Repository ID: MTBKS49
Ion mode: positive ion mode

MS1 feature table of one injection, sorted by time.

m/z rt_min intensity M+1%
807.480 13.12 1.2e2 -
691.400 13.12 1.1e2 -
926.571 13.12 1.1e2 42
463.299 13.12 9.5e1 -
739.431 13.12 9.2e1 -
828.930 13.12 7.9e1 82
545.343 13.12 6.4e1 -
780.388 13.12 5.8e1 59
435.270 13.12 5.7e1 -
533.345 13.13 1.7e2 39
845.467 13.13 1.4e2 -
871.553 13.13 1.2e2 -
773.427 13.13 8.7e1 -
763.368 13.13 7.8e1 -
783.343 13.13 7.4e1 -
762.404 13.13 6.6e1 -
868.526 13.13 4.9e1 -
835.924 13.13 4.8e1 73
483.254 13.14 9.9e1 -
742.443 13.14 7.4e1 -
917.399 13.14 7.2e1 -
643.443 13.14 6.0e1 -
674.455 13.14 5.7e1 -
632.403 13.14 5.6e1 -
899.382 13.14 4.9e1 -
630.435 13.15 1.5e2 -
628.433 13.15 9.1e1 -
808.491 13.15 7.3e1 -
501.321 13.15 5.9e1 -
487.341 13.15 5.8e1 -
845.942 13.15 4.9e1 165
543.255 13.16 1.2e2 57
655.448 13.16 1.1e2 -
810.479 13.16 9.6e1 -
623.417 13.16 8.1e1 -
771.462 13.16 7.2e1 -
431.196 13.16 5.0e1 -
182.960 13.17 1.1e2 -
177.055 13.17 6.2e1 -
551.353 13.17 4.9e1 -
641.434 13.18 1.5e2 45
433.695 13.18 7.4e1 -
675.279 13.18 7.1e1 -
543.365 13.18 4.8e1 -
548.362 13.18 1.2e2 -
381.152 13.18 1.1e2 -
507.329 13.18 1.0e2 -
442.207 13.18 8.1e1 -
441.709 13.18 7.9e1 -
530.369 13.18 6.6e1 -
544.249 13.18 6.6e1 55
893.509 13.18 4.8e1 -
353.262 13.19 1.4e2 -
546.390 13.19 7.9e1 -
875.499 13.19 7.8e1 66
507.323 13.20 9.9e1 -
673.457 13.20 9.3e1 -
646.428 13.20 5.3e1 -
678.388 13.20 5.3e1 -
643.424 13.20 5.1e1 -
623.278 13.21 1.2e2 -
455.214 13.21 7.4e1 -
821.463 13.21 5.6e1 -
803.483 13.21 5.5e1 -
753.283 13.22 1.0e2 38
530.376 13.22 6.5e1 -
773.457 13.22 5.4e1 -
675.265 13.23 8.3e1 -
622.276 13.23 9.0e1 -
810.491 13.23 8.1e1 -
654.264 13.23 6.2e1 -
882.431 13.23 5.6e1 -
688.266 13.23 5.5e1 -
807.485 13.24 8.6e1 -
441.206 13.25 1.6e2 -
243.881 13.25 9.6e1 -
753.275 13.25 9.2e1 -
533.347 13.25 8.0e1 -
392.265 13.25 6.2e1 -
844.939 13.25 5.6e1 -
706.275 13.25 5.4e1 -
670.268 13.25 5.3e1 -
621.269 13.26 1.7e2 61
850.464 13.26 6.4e1 -
808.476 13.26 5.3e1 -
672.273 13.27 1.3e2 -
687.259 13.27 1.1e2 -
859.461 13.27 5.9e1 -
392.165 13.27 5.0e1 -
637.260 13.28 2.0e2 -
441.712 13.28 6.9e1 -
653.257 13.28 6.3e1 -
829.463 13.29 1.5e2 -
674.286 13.29 1.3e2 -
825.494 13.29 5.2e1 -
817.463 13.29 5.1e1 -
783.326 13.29 4.9e1 -
433.195 13.29 1.7e2 34
831.479 13.29 1.5e2 -
856.519 13.29 1.1e2 -
628.437 13.29 1.0e2 -
824.504 13.29 7.6e1 -
660.370 13.29 6.5e1 -
785.464 13.29 5.8e1 -
688.281 13.29 5.8e1 -
691.282 13.30 7.4e1 -
838.512 13.30 6.9e1 -
646.438 13.30 6.4e1 -
836.443 13.30 6.1e1 -
803.473 13.30 5.5e1 -
846.460 13.31 7.3e1 -
145.954 13.31 7.1e1 -
707.279 13.31 6.1e1 -
703.260 13.31 5.1e1 -
866.439 13.31 4.9e1 -
709.394 13.31 4.8e1 -
691.399 13.32 8.2e1 -
442.205 13.32 7.7e1 -
826.516 13.32 6.0e1 -
424.193 13.33 5.8e1 -
712.295 13.33 4.8e1 -
425.201 13.34 8.1e1 -
483.249 13.34 6.2e1 -
706.280 13.34 5.3e1 -
807.476 13.34 8.3e1 -
675.277 13.34 7.5e1 -
598.403 13.34 6.8e1 -
808.493 13.34 6.0e1 -
140.996 13.34 5.7e1 -
690.280 13.35 1.1e2 -
705.273 13.36 1.3e2 -
617.415 13.36 9.6e1 51
771.461 13.36 5.8e1 -
392.264 13.36 4.9e1 -
632.408 13.36 4.8e1 -
687.272 13.37 1.2e2 52
659.277 13.37 9.8e1 -
383.153 13.37 7.9e1 -
865.434 13.37 6.8e1 -
529.352 13.38 1.1e2 -
883.428 13.38 7.7e1 -
691.397 13.38 6.6e1 66
879.441 13.38 5.1e1 -
381.154 13.39 9.1e1 -
655.449 13.39 7.6e1 -
845.476 13.40 1.3e2 -
835.448 13.40 7.5e1 -
625.429 13.40 5.5e1 -
694.279 13.40 5.2e1 -
677.398 13.40 7.7e1 -
643.433 13.40 5.3e1 -
721.429 13.41 6.3e1 -
851.444 13.41 6.3e1 69
703.275 13.41 5.9e1 -
140.992 13.41 5.7e1 -
926.578 13.42 6.5e1 -
886.542 13.42 5.2e1 -
873.459 13.42 5.1e1 -
381.253 13.42 5.0e1 -
858.533 13.43 1.4e2 -
845.496 13.43 1.3e2 -
869.464 13.43 7.3e1 -
995.349 13.44 7.3e1 77
623.426 13.44 6.3e1 -
653.265 13.44 5.7e1 -
932.417 13.44 5.6e1 -
393.270 13.44 5.4e1 -
785.468 13.44 4.9e1 -
895.429 13.45 1.7e2 54
353.255 13.45 1.1e2 -
867.452 13.45 1.1e2 77
889.445 13.45 1.0e2 84
940.577 13.45 9.6e1 -
846.482 13.45 8.1e1 -
703.264 13.45 6.4e1 -
705.264 13.45 1.2e2 -
660.452 13.45 1.0e2 -
659.273 13.45 7.2e1 -
759.465 13.46 6.1e1 -
868.959 13.46 5.7e1 -
911.428 13.46 5.7e1 -
997.351 13.46 5.5e1 53
392.271 13.46 5.4e1 -
872.544 13.46 5.0e1 -
616.407 13.47 1.2e2 -
896.440 13.47 8.5e1 -
890.954 13.47 5.2e1 102
633.407 13.48 1.3e2 -
941.423 13.48 7.4e1 -
761.472 13.48 6.1e1 62
707.285 13.48 5.8e1 42
853.448 13.48 5.7e1 -
623.419 13.48 5.5e1 -
728.294 13.48 5.4e1 -
865.476 13.49 8.1e1 -
654.267 13.49 7.3e1 -
471.202 13.50 2.0e2 -
905.476 13.50 1.4e2 -
889.953 13.50 7.5e1 -
985.418 13.50 5.8e1 -
